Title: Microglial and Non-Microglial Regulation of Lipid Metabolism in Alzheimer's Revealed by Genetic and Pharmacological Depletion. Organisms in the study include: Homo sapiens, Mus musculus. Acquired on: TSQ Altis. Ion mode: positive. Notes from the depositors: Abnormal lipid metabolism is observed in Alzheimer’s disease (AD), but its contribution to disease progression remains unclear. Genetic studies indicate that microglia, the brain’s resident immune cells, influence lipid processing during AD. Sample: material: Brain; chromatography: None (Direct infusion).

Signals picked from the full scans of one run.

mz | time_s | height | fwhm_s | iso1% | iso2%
727.5 | 342 | 5.0e5 | 5 | - | -
763.5 | 342 | 4.8e5 | 318 | - | -
866.5 | 342 | 4.2e5 | 18 | - | -
727.0 | 342 | 3.8e5 | 10 | - | -
629.0 | 342 | 3.6e5 | 24 | - | -
659.6 | 342 | 3.3e5 | 17 | - | -
621.8 | 342 | 3.0e5 | 8 | - | -
630.2 | 342 | 3.0e5 | 14 | - | -
665.6 | 343 | 3.7e5 | 12 | - | -
611.0 | 343 | 3.6e5 | 14 | - | -
689.4 | 343 | 3.4e5 | 9 | - | -
801.2 | 343 | 3.3e5 | 12 | - | -
647.8 | 343 | 3.8e5 | 6 | - | -
643.3 | 343 | 3.5e5 | 22 | - | -
938.4 | 343 | 3.1e5 | 50 | - | -
762.2 | 344 | 4.1e5 | 14 | - | -
745.5 | 344 | 3.4e5 | 21 | - | -
906.6 | 344 | 3.3e5 | 17 | - | -
633.8 | 345 | 4.8e5 | 6 | - | -
968.5 | 345 | 3.5e5 | 49 | 87 | -
744.6 | 345 | 3.5e5 | 12 | - | -
676.2 | 345 | 3.4e5 | 34 | - | -
717.2 | 345 | 3.0e5 | 22 | - | -
752.1 | 346 | 4.9e5 | 7 | - | -
633.0 | 346 | 3.7e5 | 10 | - | -
853.0 | 346 | 3.3e5 | 6 | - | -
687.2 | 346 | 3.2e5 | 18 | - | -
851.9 | 346 | 3.0e5 | 9 | - | -
729.8 | 346 | 2.9e5 | 10 | - | -
671.3 | 347 | 5.5e5 | 46 | - | -
910.5 | 347 | 3.6e5 | 26 | - | -
891.3 | 347 | 3.3e5 | 8 | - | -
911.4 | 347 | 3.8e5 | 6 | - | -
778.1 | 347 | 3.8e5 | 8 | - | -
623.8 | 347 | 3.1e5 | 14 | - | -
831.4 | 347 | 3.1e5 | 18 | - | -
750.5 | 348 | 7.8e5 | 21 | - | -
705.7 | 348 | 3.8e5 | 10 | - | -
685.5 | 348 | 3.6e5 | 7 | - | -
691.0 | 348 | 2.9e5 | 6 | - | -
